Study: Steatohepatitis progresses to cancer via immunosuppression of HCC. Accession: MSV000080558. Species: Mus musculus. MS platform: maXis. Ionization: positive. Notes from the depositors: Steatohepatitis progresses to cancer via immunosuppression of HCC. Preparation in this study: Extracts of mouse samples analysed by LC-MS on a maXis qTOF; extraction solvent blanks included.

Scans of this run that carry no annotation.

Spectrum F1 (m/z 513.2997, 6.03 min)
mz[513.3013]=12 mz[495.2560]=8 mz[490.2803]=7 mz[467.2730]=25 mz[449.2545]=15 mz[432.2514]=9 mz[431.2466]=21 mz[413.2341]=21 mz[395.2224]=9 mz[369.1492]=7 mz[367.1545]=35 mz[365.1375]=15 mz[357.2801]=12 mz[350.1483]=7 mz[349.1447]=14 mz[348.1299]=16 mz[347.1258]=28 mz[331.1248]=10 mz[329.1218]=7 mz[326.1570]=8 mz[320.1668]=7 mz[318.6635]=7 mz[318.1600]=10 mz[317.1496]=70 mz[316.1450]=16 mz[316.1142]=9 mz[306.1842]=10 mz[303.1664]=25 mz[240.0574]=6 mz[224.0655]=8 mz[222.0469]=10 mz[206.0487]=10 mz[181.1073]=13 mz[180.1009]=100 mz[124.0759]=7 mz[119.0871]=8

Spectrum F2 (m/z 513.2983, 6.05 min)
mz[511.3721]=7 mz[511.3018]=6 mz[511.2536]=6 mz[492.2769]=6 mz[475.3253]=6 mz[467.2663]=20 mz[465.2546]=7 mz[457.2973]=7 mz[449.2456]=8 mz[447.2554]=9 mz[431.2417]=8 mz[413.2309]=19 mz[395.2173]=7 mz[369.1638]=7 mz[368.1463]=8 mz[367.1485]=24 mz[357.2802]=9 mz[350.1455]=7 mz[349.1371]=19 mz[347.1241]=12 mz[319.1605]=8 mz[318.6600]=15 mz[318.1584]=35 mz[317.1459]=48 mz[305.1830]=15 mz[305.0888]=6 mz[303.1621]=14 mz[242.0674]=10 mz[240.0511]=11 mz[224.0576]=17 mz[222.0463]=6 mz[181.1071]=9 mz[180.1020]=100 mz[180.0729]=9 mz[126.0892]=10 mz[121.0842]=8

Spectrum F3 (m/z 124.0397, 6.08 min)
mz[124.1187]=6 mz[124.0876]=14 mz[124.0402]=100 mz[123.9518]=2 mz[123.0917]=3 mz[123.0539]=15

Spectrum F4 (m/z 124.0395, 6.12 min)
mz[124.0395]=100 mz[113.9655]=5

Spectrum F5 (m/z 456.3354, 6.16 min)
mz[456.3311]=100 mz[453.0127]=4 mz[447.2367]=5 mz[442.2496]=5 mz[435.2228]=5 mz[431.2717]=6 mz[414.2724]=9 mz[413.2710]=9 mz[382.3193]=4 mz[361.2367]=4 mz[354.2208]=6 mz[351.1948]=7 mz[338.6916]=4 mz[335.3019]=4 mz[313.2150]=4 mz[290.2242]=4 mz[286.1752]=5 mz[275.1440]=5 mz[253.2707]=5 mz[235.1665]=4 mz[202.1038]=5 mz[199.1160]=6 mz[179.0898]=4 mz[176.1789]=6 mz[153.1284]=5 mz[144.1026]=4 mz[137.1321]=4 mz[122.0739]=4 mz[119.0847]=6 mz[110.1007]=4 mz[103.0408]=5 mz[97.0659]=4 mz[95.0850]=4 mz[85.0307]=10 mz[83.0852]=5 mz[77.0388]=5

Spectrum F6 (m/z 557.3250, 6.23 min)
mz[557.3267]=100 mz[555.2687]=12 mz[555.2283]=14 mz[537.1770]=7 mz[536.2824]=8 mz[536.2250]=10 mz[535.2365]=7 mz[529.7163]=7 mz[520.2503]=7 mz[500.2350]=7 mz[498.0481]=10 mz[484.7245]=8 mz[465.2450]=10 mz[456.2011]=13 mz[429.2311]=7 mz[405.2310]=8 mz[402.7122]=7 mz[371.0356]=8 mz[361.1325]=9 mz[349.1690]=8 mz[340.2311]=9 mz[337.1364]=8 mz[321.0504]=8 mz[318.0993]=8 mz[224.1325]=7 mz[222.1571]=7 mz[221.1544]=11 mz[219.1006]=7 mz[216.1203]=10 mz[213.9686]=7 mz[197.1299]=8 mz[168.0259]=16 mz[166.0546]=7 mz[157.0672]=8 mz[150.0871]=7 mz[132.1011]=8

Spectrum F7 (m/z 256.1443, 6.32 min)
mz[254.1418]=22 mz[253.8334]=11 mz[246.1493]=15 mz[245.1404]=39 mz[242.1364]=13 mz[238.1623]=7 mz[237.1369]=8 mz[236.1279]=21 mz[234.1324]=17 mz[233.1292]=93 mz[228.1411]=8 mz[227.1402]=8 mz[225.1248]=32 mz[224.1257]=100 mz[222.1127]=7 mz[216.1238]=26 mz[215.1199]=28 mz[211.1003]=8 mz[210.1257]=19 mz[201.1204]=8 mz[198.1198]=11 mz[194.0669]=9 mz[187.1067]=7 mz[186.1005]=9 mz[183.1218]=9 mz[166.0793]=8 mz[161.0715]=8 mz[159.1146]=8 mz[153.0319]=11 mz[148.1236]=8 mz[135.1207]=9 mz[131.1035]=7 mz[121.0625]=7 mz[111.0529]=11 mz[97.0566]=9

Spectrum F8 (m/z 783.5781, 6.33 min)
mz[781.5743]=4 mz[680.3992]=3 mz[395.1547]=3 mz[393.2999]=7 mz[393.2184]=3 mz[392.2859]=10 mz[391.2841]=74 mz[389.2747]=6 mz[376.2910]=7 mz[375.2889]=38 mz[374.2718]=15 mz[373.2747]=41 mz[359.2854]=5 mz[358.2791]=20 mz[357.2760]=100 mz[357.2261]=3 mz[356.2659]=8 mz[355.2637]=34 mz[340.2687]=4 mz[339.2692]=13 mz[337.2544]=12 mz[319.2451]=5 mz[269.2386]=4 mz[261.1858]=4 mz[259.1697]=4 mz[249.1832]=7 mz[247.1676]=7 mz[229.1568]=4 mz[219.1786]=6 mz[215.1730]=4 mz[175.1503]=4 mz[161.1296]=5 mz[151.1099]=4 mz[149.1357]=3 mz[147.1165]=7 mz[121.1028]=3

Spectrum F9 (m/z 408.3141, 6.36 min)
mz[406.3298]=20 mz[401.2532]=32 mz[392.2813]=35 mz[391.2799]=72 mz[374.2696]=28 mz[373.2722]=100 mz[373.2018]=15 mz[362.1504]=14 mz[357.2823]=30 mz[357.2434]=15 mz[356.2719]=37 mz[355.2628]=72 mz[338.2157]=14 mz[337.2568]=22 mz[337.2013]=22 mz[332.9947]=18 mz[320.2589]=14 mz[309.2606]=39 mz[304.0706]=17 mz[295.3673]=15 mz[254.1998]=17 mz[253.1923]=15 mz[252.1880]=30 mz[250.1752]=15 mz[215.1790]=32 mz[213.1608]=18 mz[211.1368]=22 mz[199.1471]=43 mz[185.1333]=15 mz[167.1086]=15 mz[150.1348]=14 mz[135.1192]=18 mz[133.1041]=17 mz[131.0804]=14 mz[107.0860]=14 mz[106.0698]=17

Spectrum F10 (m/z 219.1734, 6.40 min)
mz[219.1750]=100 mz[204.1512]=5 mz[203.1451]=16 mz[200.0941]=3 mz[197.1192]=8 mz[195.0366]=9 mz[195.0076]=6 mz[185.1324]=6 mz[184.9847]=6 mz[177.0932]=4 mz[177.0065]=6 mz[176.1587]=7 mz[175.1345]=4 mz[167.0256]=5 mz[162.1011]=7 mz[160.1253]=5 mz[155.0828]=3 mz[149.0097]=6 mz[129.0659]=6

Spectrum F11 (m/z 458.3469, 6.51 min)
mz[458.3423]=100 mz[456.3760]=6 mz[439.3297]=6 mz[415.2916]=10 mz[414.2698]=9 mz[413.2715]=18 mz[401.2016]=6 mz[382.2552]=6 mz[379.2318]=6 mz[377.3141]=6 mz[355.2722]=18 mz[351.1043]=7 mz[349.2405]=8 mz[307.1199]=8 mz[300.1853]=6 mz[299.2479]=6 mz[259.2377]=8 mz[255.2173]=8 mz[252.1378]=8 mz[240.1432]=8 mz[215.0725]=6 mz[214.0494]=10 mz[204.1023]=7 mz[193.1167]=9 mz[180.1074]=7 mz[173.1341]=6 mz[167.1489]=7 mz[162.1291]=7 mz[161.1347]=5 mz[157.0933]=6 mz[142.1314]=8 mz[122.0595]=7 mz[121.1002]=6 mz[109.1010]=9 mz[93.0691]=8 mz[85.0316]=13

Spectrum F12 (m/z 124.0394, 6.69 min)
mz[124.0394]=100 mz[99.9486]=4

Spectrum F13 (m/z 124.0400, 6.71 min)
mz[124.0880]=19 mz[124.0405]=100 mz[123.0889]=15 mz[123.0551]=5

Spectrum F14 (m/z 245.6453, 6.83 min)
mz[243.2479]=7 mz[243.1512]=22 mz[237.1184]=18 mz[236.8986]=10 mz[234.1381]=100 mz[233.0606]=7 mz[228.7549]=12 mz[227.2016]=8 mz[225.1386]=14 mz[217.0539]=6 mz[209.1343]=7 mz[208.1244]=12 mz[203.1235]=10 mz[199.1453]=8 mz[197.1042]=10 mz[191.1778]=10 mz[160.9781]=8 mz[158.0657]=10 mz[156.0098]=8 mz[135.0932]=9 mz[135.0784]=8 mz[109.1001]=8 mz[109.0830]=9

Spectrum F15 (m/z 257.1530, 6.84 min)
mz[252.1390]=6 mz[246.1462]=29 mz[243.1416]=13 mz[239.1046]=7 mz[237.1410]=27 mz[235.0781]=6 mz[234.1364]=100 mz[225.1345]=95 mz[216.1266]=14 mz[216.0849]=8 mz[210.1200]=6 mz[203.0566]=11 mz[198.1160]=8 mz[197.1008]=10 mz[194.0976]=7 mz[190.0981]=8 mz[185.0489]=8 mz[184.0914]=17 mz[179.0396]=8 mz[178.0929]=11 mz[170.0765]=16 mz[164.0762]=8 mz[157.0694]=14 mz[151.0614]=7 mz[150.0609]=7 mz[147.1140]=11 mz[109.1035]=10 mz[107.0905]=6 mz[105.0734]=10 mz[95.0885]=9

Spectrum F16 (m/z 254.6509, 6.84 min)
mz[253.1122]=9 mz[246.1478]=19 mz[245.7409]=10 mz[243.1377]=10 mz[236.8783]=11 mz[235.8335]=8 mz[235.1222]=11 mz[234.1377]=100 mz[231.0961]=15 mz[225.1891]=7 mz[225.1310]=81 mz[216.1270]=26 mz[213.1096]=9 mz[205.0902]=7 mz[198.1098]=8 mz[197.0963]=13 mz[186.1060]=8 mz[178.0943]=8 mz[177.0851]=12 mz[177.0353]=8 mz[176.0853]=9 mz[172.0865]=8 mz[170.0744]=10 mz[166.0704]=9 mz[164.0812]=15 mz[163.1434]=8 mz[144.0604]=15 mz[132.9964]=8 mz[123.0819]=8 mz[107.0859]=19 mz[95.0870]=25

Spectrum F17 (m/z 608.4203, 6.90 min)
mz[608.4185]=63 mz[600.4164]=4 mz[599.9279]=4 mz[599.4168]=11 mz[590.4086]=6 mz[468.2662]=6 mz[467.2685]=22 mz[451.2702]=6 mz[450.2563]=11 mz[449.2591]=36 mz[447.2401]=4 mz[432.2529]=8 mz[431.2442]=32 mz[414.2330]=6 mz[413.2368]=25 mz[412.7922]=5 mz[412.2695]=12 mz[403.2794]=4 mz[395.2265]=9 mz[375.2909]=4 mz[359.2884]=5 mz[358.2826]=23 mz[357.2778]=100 mz[357.2197]=6 mz[339.2688]=5 mz[261.1870]=4 mz[243.2167]=3 mz[201.1614]=4 mz[195.1365]=5 mz[193.1235]=4 mz[181.1289]=3 mz[175.1493]=4 mz[163.1492]=3 mz[147.1149]=5 mz[135.1184]=4 mz[95.0871]=4

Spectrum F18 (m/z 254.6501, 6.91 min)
mz[246.1443]=16 mz[245.1000]=6 mz[244.9117]=5 mz[243.1428]=5 mz[234.1393]=100 mz[229.0819]=6 mz[225.1329]=62 mz[216.1284]=16 mz[215.1175]=5 mz[207.1250]=8 mz[206.1277]=6 mz[197.1143]=5 mz[194.8043]=5 mz[184.0980]=13 mz[176.0829]=9 mz[172.0791]=7 mz[170.0783]=12 mz[164.0755]=15 mz[163.0731]=6 mz[161.1335]=6 mz[157.0795]=8 mz[149.0627]=7 mz[135.0519]=6 mz[107.0877]=12

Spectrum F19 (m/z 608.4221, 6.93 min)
mz[608.4215]=73 mz[599.9277]=6 mz[599.9031]=5 mz[599.4178]=6 mz[599.3046]=4 mz[590.9045]=8 mz[590.4138]=4 mz[468.2807]=6 mz[467.2639]=29 mz[451.2621]=6 mz[450.2581]=17 mz[449.2577]=51 mz[447.2477]=7 mz[432.2497]=13 mz[431.2442]=40 mz[429.2315]=4 mz[421.2905]=4 mz[414.2324]=8 mz[413.2362]=24 mz[412.7710]=5 mz[396.2397]=5 mz[395.2277]=20 mz[358.2818]=27 mz[357.2776]=100 mz[340.2704]=6 mz[261.1876]=7 mz[247.1713]=7 mz[221.1584]=5 mz[201.1662]=5 mz[195.1373]=6 mz[173.1343]=4 mz[163.1506]=9 mz[147.1162]=6 mz[135.1152]=6 mz[121.0985]=5 mz[95.0857]=5

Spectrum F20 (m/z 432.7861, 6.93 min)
mz[431.2447]=54 mz[422.2832]=16 mz[421.7791]=25 mz[421.2810]=61 mz[416.3018]=5 mz[415.3246]=6 mz[415.2671]=5 mz[414.2396]=14 mz[413.7766]=4 mz[413.2813]=16 mz[413.2349]=42 mz[412.7755]=28 mz[412.2714]=65 mz[411.4014]=5 mz[411.2919]=5 mz[407.2035]=6 mz[403.7734]=8 mz[403.2686]=20 mz[402.3438]=4 mz[401.1685]=4 mz[395.2370]=7 mz[394.2679]=13 mz[370.2588]=5 mz[358.2836]=24 mz[357.2786]=100 mz[275.1986]=6 mz[243.2114]=7 mz[235.1682]=4 mz[215.1789]=4 mz[193.1221]=5 mz[175.1439]=7 mz[163.1488]=5 mz[147.1248]=4 mz[121.1057]=4 mz[119.0888]=4 mz[78.0839]=5

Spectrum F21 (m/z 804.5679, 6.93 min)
mz[785.5912]=2 mz[609.4216]=3 mz[608.9248]=11 mz[608.4250]=17 mz[467.2667]=3 mz[449.2582]=5 mz[434.2940]=4 mz[433.2910]=16 mz[431.2448]=2 mz[416.2846]=18 mz[415.2815]=100 mz[413.2663]=7 mz[411.3334]=3 mz[410.3262]=7 mz[375.2846]=3 mz[358.2812]=8 mz[357.2787]=29

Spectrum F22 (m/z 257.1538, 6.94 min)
mz[257.1578]=4 mz[255.1559]=15 mz[246.1460]=71 mz[245.1871]=5 mz[243.1453]=21 mz[237.1429]=43 mz[235.1369]=5 mz[234.1372]=100 mz[233.1360]=8 mz[227.9931]=3 mz[226.1386]=4 mz[225.1319]=54 mz[225.0897]=4 mz[223.0637]=7 mz[217.0760]=5 mz[216.1260]=7 mz[207.1190]=6 mz[197.0988]=6 mz[191.1113]=4 mz[177.0872]=10 mz[170.0783]=6 mz[164.0830]=5 mz[163.0736]=5 mz[147.1217]=4 mz[145.1021]=4 mz[144.0617]=5 mz[140.1456]=4 mz[136.0498]=4 mz[109.1035]=7 mz[107.0883]=4 mz[95.0883]=7

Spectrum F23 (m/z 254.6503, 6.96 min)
mz[243.1351]=10 mz[239.1534]=11 mz[234.1372]=100 mz[233.1390]=20 mz[233.1090]=13 mz[229.9995]=10 mz[225.1334]=76 mz[220.7915]=12 mz[216.1269]=31 mz[215.0430]=14 mz[214.0620]=10 mz[211.0626]=10 mz[207.1230]=10 mz[200.0972]=14 mz[198.1156]=12 mz[197.1061]=11 mz[179.0388]=10 mz[170.0787]=29 mz[163.0668]=10 mz[160.0657]=11 mz[151.0668]=10 mz[150.0630]=11 mz[149.1312]=16 mz[149.0101]=11 mz[139.1489]=11 mz[136.0480]=10 mz[135.0559]=11 mz[121.0989]=11 mz[94.0198]=12 mz[93.0639]=11

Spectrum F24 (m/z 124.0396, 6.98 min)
mz[124.0873]=23 mz[124.0394]=100 mz[123.0952]=11

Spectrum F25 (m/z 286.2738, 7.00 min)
mz[286.2724]=100 mz[277.1622]=4 mz[276.8138]=3 mz[276.3287]=3 mz[276.1530]=6 mz[275.1638]=2 mz[273.1223]=6 mz[271.2804]=2 mz[270.2750]=5 mz[269.2611]=2 mz[268.2621]=2 mz[267.1518]=2 mz[266.9061]=2 mz[263.1587]=3 mz[259.1229]=3 mz[257.7478]=3 mz[257.2778]=2 mz[256.2625]=19 mz[251.2403]=3 mz[250.2520]=2 mz[249.1732]=2 mz[249.1370]=2 mz[246.1398]=2 mz[240.2650]=7 mz[236.8295]=3 mz[226.1405]=3 mz[212.0019]=2 mz[187.1505]=3 mz[185.0645]=2 mz[173.0779]=2 mz[171.1205]=2 mz[140.0039]=2 mz[96.0885]=2 mz[95.0863]=2 mz[81.0599]=2

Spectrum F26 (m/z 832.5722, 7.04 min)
mz[832.5738]=3 mz[829.5581]=4 mz[641.2318]=2 mz[632.4075]=3 mz[442.3148]=3 mz[442.2906]=3 mz[441.2810]=23 mz[440.2770]=100 mz[439.2849]=4 mz[438.1953]=14 mz[437.1914]=35 mz[422.2655]=11 mz[419.3282]=4 mz[401.3457]=2 mz[401.3063]=5 mz[383.2997]=4 mz[379.2220]=4 mz[375.2834]=3 mz[357.2791]=18 mz[355.2598]=4 mz[344.6671]=2 mz[339.2715]=3 mz[300.2607]=8 mz[299.2567]=38 mz[299.1998]=3 mz[269.2715]=3 mz[268.2702]=3 mz[243.2126]=3 mz[221.1539]=3 mz[216.0680]=6 mz[215.1830]=5 mz[201.1614]=3 mz[161.1357]=4 mz[159.1166]=3 mz[152.1206]=3 mz[87.0634]=2

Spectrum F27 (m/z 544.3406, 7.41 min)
mz[544.3357]=100 mz[542.3254]=27 mz[541.3320]=30 mz[530.3995]=11 mz[526.5031]=23 mz[507.5024]=23 mz[505.3449]=23 mz[499.2443]=13 mz[498.6968]=10 mz[498.4961]=12 mz[495.2303]=14 mz[451.4892]=10 mz[445.2173]=11 mz[423.3158]=10 mz[417.2963]=12 mz[402.3064]=11 mz[389.2866]=12 mz[385.7339]=12 mz[373.0268]=12 mz[311.0670]=14 mz[245.1651]=13 mz[236.0704]=11 mz[195.9697]=13 mz[185.0630]=13 mz[184.0734]=81 mz[183.0558]=11 mz[166.0638]=13 mz[164.9873]=11 mz[162.1103]=34 mz[157.1260]=11 mz[151.1528]=16 mz[147.1162]=15 mz[142.1093]=14 mz[129.0690]=11 mz[115.9611]=17 mz[95.0511]=10

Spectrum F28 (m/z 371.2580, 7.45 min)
mz[371.2558]=100 mz[369.3510]=7 mz[369.2606]=8 mz[354.2910]=9 mz[353.2419]=6 mz[337.8023]=6 mz[337.3580]=7 mz[337.2038]=9 mz[337.1722]=12 mz[336.2481]=7 mz[332.6894]=6 mz[328.9168]=9 mz[323.1775]=6 mz[322.1508]=10 mz[303.7674]=10 mz[301.0206]=6 mz[287.1228]=9 mz[276.2566]=10 mz[259.9964]=8 mz[250.2218]=6 mz[249.1832]=8 mz[249.0615]=6 mz[236.1722]=10 mz[235.1733]=11 mz[229.1582]=6 mz[228.9799]=7 mz[219.1711]=7 mz[216.0727]=11 mz[204.0837]=8 mz[201.1703]=9 mz[197.0820]=6 mz[155.0934]=7 mz[149.0917]=8 mz[137.1311]=8 mz[135.1201]=8 mz[133.0724]=8

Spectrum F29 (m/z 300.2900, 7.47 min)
mz[300.2881]=100 mz[291.1669]=10 mz[284.2929]=21 mz[283.2780]=19 mz[282.7867]=7 mz[282.2765]=30 mz[282.0424]=7 mz[281.2115]=6 mz[279.1469]=9 mz[271.2850]=6 mz[270.2720]=27 mz[258.2788]=9 mz[256.1477]=8 mz[255.2869]=11 mz[250.1348]=8 mz[245.1373]=6 mz[239.2495]=8 mz[225.1227]=6 mz[215.9706]=7 mz[213.1267]=11 mz[212.1512]=13 mz[206.0733]=8 mz[201.1165]=6 mz[196.0181]=7 mz[191.0885]=9 mz[185.1222]=7 mz[155.0720]=8 mz[151.1300]=8 mz[145.0954]=7 mz[133.1011]=7 mz[123.1203]=11 mz[123.0100]=7 mz[109.1077]=8 mz[96.0880]=7 mz[95.0842]=32 mz[81.0746]=10

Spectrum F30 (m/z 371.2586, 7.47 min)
mz[371.2563]=100 mz[369.7573]=7 mz[369.7207]=11 mz[362.6980]=6 mz[357.2788]=6 mz[355.2603]=9 mz[354.2608]=6 mz[351.1471]=6 mz[341.1949]=6 mz[337.1919]=6 mz[329.1673]=7 mz[324.8745]=7 mz[301.1828]=7 mz[300.0753]=6 mz[297.0449]=6 mz[295.2065]=12 mz[279.1209]=6 mz[236.1661]=6 mz[235.1691]=12 mz[229.1491]=7 mz[227.1763]=6 mz[217.1700]=19 mz[214.1306]=5 mz[203.0985]=7 mz[203.0539]=6 mz[193.1207]=6 mz[188.1488]=5 mz[176.1487]=9 mz[175.1478]=6 mz[175.1260]=9 mz[164.9973]=6 mz[159.1152]=10 mz[147.0820]=6 mz[133.0612]=6 mz[128.0631]=5 mz[113.0960]=7

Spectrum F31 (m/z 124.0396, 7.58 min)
mz[124.0390]=100 mz[85.9598]=3

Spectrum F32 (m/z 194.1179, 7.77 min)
mz[194.1161]=100 mz[176.9999]=6 mz[171.0350]=10 mz[170.9758]=7 mz[146.9778]=8 mz[135.0467]=23 mz[130.9920]=8 mz[80.9511]=16

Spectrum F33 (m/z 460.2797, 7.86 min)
mz[460.2773]=100 mz[449.2602]=11 mz[424.6838]=8 mz[424.2729]=9 mz[419.3090]=15 mz[417.2397]=71 mz[414.1906]=8 mz[413.2834]=8 mz[413.1539]=10 mz[399.1855]=9 mz[398.3515]=11 mz[391.3536]=7 mz[385.3575]=10 mz[379.3025]=12 mz[376.8176]=8 mz[370.9616]=8 mz[351.0513]=9 mz[347.2263]=8 mz[339.2040]=8 mz[335.0935]=7 mz[331.2088]=8 mz[326.8886]=8 mz[321.2022]=8 mz[269.2478]=16 mz[248.2159]=7 mz[228.9777]=9 mz[215.0672]=7 mz[196.9813]=8 mz[187.0644]=8 mz[168.0972]=9 mz[149.9879]=8 mz[149.1305]=8 mz[145.0967]=7 mz[131.0874]=8 mz[120.9718]=18 mz[81.0717]=9

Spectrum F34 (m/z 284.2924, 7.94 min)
mz[284.2905]=100 mz[281.1346]=13 mz[280.1285]=11 mz[275.1271]=14 mz[271.1268]=26 mz[269.1002]=11 mz[268.3044]=25 mz[268.2766]=8 mz[266.2855]=11 mz[265.2467]=18 mz[262.9978]=10 mz[262.1205]=45 mz[261.1073]=14 mz[254.1245]=15 mz[246.9867]=11 mz[244.2863]=17 mz[238.0146]=12 mz[232.9789]=11 mz[229.0019]=14 mz[228.0898]=13 mz[200.1307]=14 mz[193.0954]=12 mz[176.9468]=10 mz[175.1235]=13 mz[154.9404]=32 mz[154.1730]=11 mz[149.0083]=10 mz[139.1442]=13 mz[135.1159]=11 mz[124.0066]=14 mz[109.1021]=16 mz[107.0897]=11 mz[98.1034]=13 mz[97.0985]=15 mz[81.0690]=6

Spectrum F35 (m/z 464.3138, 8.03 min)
mz[464.3112]=100 mz[462.4047]=2 mz[450.2907]=3 mz[448.3204]=3 mz[447.3461]=2 mz[447.3231]=2 mz[446.3012]=4 mz[446.2596]=2 mz[421.2875]=4 mz[390.2723]=4 mz[355.2305]=2 mz[327.2905]=12 mz[319.2339]=2 mz[313.2729]=2 mz[311.3127]=2 mz[310.3073]=6 mz[296.2932]=2 mz[293.2966]=3 mz[292.2988]=51 mz[292.2359]=2 mz[291.1685]=2 mz[260.7909]=2 mz[245.2258]=2 mz[237.2219]=2 mz[231.0343]=2 mz[208.2507]=3 mz[185.0429]=2 mz[173.0242]=2 mz[155.0140]=2 mz[153.0890]=2 mz[142.0188]=2 mz[140.1477]=2 mz[121.1073]=2 mz[109.1076]=2 mz[99.0790]=2 mz[95.0888]=2

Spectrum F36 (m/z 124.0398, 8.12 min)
mz[124.0408]=100 mz[80.0512]=4

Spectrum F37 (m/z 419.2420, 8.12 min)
mz[419.2386]=74 mz[402.2319]=12 mz[401.3390]=9 mz[401.2278]=26 mz[400.3309]=10 mz[399.3220]=26 mz[388.2238]=9 mz[383.2937]=7 mz[352.1981]=9 mz[341.2109]=8 mz[340.1785]=7 mz[303.2210]=9 mz[251.1271]=23 mz[245.1275]=9 mz[243.2156]=14 mz[235.1640]=10 mz[235.0983]=19 mz[233.1166]=10 mz[232.0972]=9 mz[231.0971]=19 mz[223.1008]=12 mz[217.0900]=8 mz[215.1837]=9 mz[211.0746]=11 mz[209.1545]=8 mz[209.0861]=12 mz[205.1539]=12 mz[203.1090]=7 mz[198.0823]=21 mz[197.0812]=100 mz[195.1027]=16 mz[195.0641]=8 mz[181.0872]=7 mz[164.1067]=9 mz[151.1138]=7 mz[145.0632]=11

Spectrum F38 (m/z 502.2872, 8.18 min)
mz[500.3924]=6 mz[499.3816]=5 mz[499.3373]=4 mz[499.3087]=4 mz[496.2146]=3 mz[481.2682]=8 mz[480.2715]=14 mz[479.2690]=41 mz[461.2620]=3 mz[453.2781]=15 mz[452.2778]=29 mz[451.3295]=4 mz[451.2724]=100 mz[451.1202]=4 mz[434.2658]=13 mz[433.2633]=41 mz[433.1878]=3 mz[416.2508]=4 mz[415.2552]=30 mz[415.2156]=4 mz[407.0226]=3 mz[398.2430]=9 mz[397.2374]=6 mz[368.6716]=4 mz[332.2308]=3 mz[323.8310]=3 mz[319.3050]=3 mz[311.1704]=3 mz[304.1863]=3 mz[260.1627]=4 mz[237.1320]=3 mz[229.0942]=3 mz[199.0062]=3 mz[125.0309]=13 mz[124.0397]=6 mz[104.0986]=3

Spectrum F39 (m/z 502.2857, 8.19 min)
mz[502.2794]=3 mz[500.3815]=8 mz[500.3405]=4 mz[499.3776]=3 mz[499.3351]=9 mz[483.2388]=4 mz[481.2963]=5 mz[480.2498]=4 mz[479.2648]=72 mz[477.2850]=3 mz[474.2862]=5 mz[469.2937]=6 mz[461.2568]=7 mz[453.2765]=12 mz[452.2774]=22 mz[451.2742]=100 mz[438.2621]=3 mz[434.2669]=19 mz[433.2626]=62 mz[433.0357]=3 mz[416.2537]=10 mz[415.2495]=24 mz[398.2407]=3 mz[397.2388]=22 mz[360.3029]=3 mz[334.6739]=3 mz[316.1953]=3 mz[264.1709]=3 mz[250.1262]=3 mz[184.0750]=4 mz[177.1287]=3 mz[163.1117]=3 mz[159.0762]=3 mz[131.0322]=4 mz[124.0401]=9 mz[123.1132]=3

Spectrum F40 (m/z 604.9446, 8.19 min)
mz[583.4607]=7 mz[567.4355]=7 mz[566.9278]=11 mz[566.4275]=12 mz[558.3937]=7 mz[557.9158]=20 mz[557.4166]=25 mz[518.3695]=7 mz[451.2703]=26 mz[434.2668]=8 mz[433.2661]=73 mz[416.2631]=9 mz[415.2526]=45 mz[360.3010]=25 mz[359.2977]=100 mz[358.2946]=8 mz[357.2744]=15 mz[341.2847]=11 mz[327.2193]=8 mz[324.1626]=7 mz[248.1327]=7 mz[245.2377]=9 mz[229.1523]=10 mz[209.1381]=10 mz[191.0401]=7 mz[184.0420]=16 mz[181.1222]=12 mz[175.1319]=7 mz[163.1449]=12 mz[157.0963]=7 mz[156.0502]=13 mz[149.1321]=19 mz[135.1155]=9 mz[123.1157]=23 mz[101.0612]=7 mz[95.0908]=7
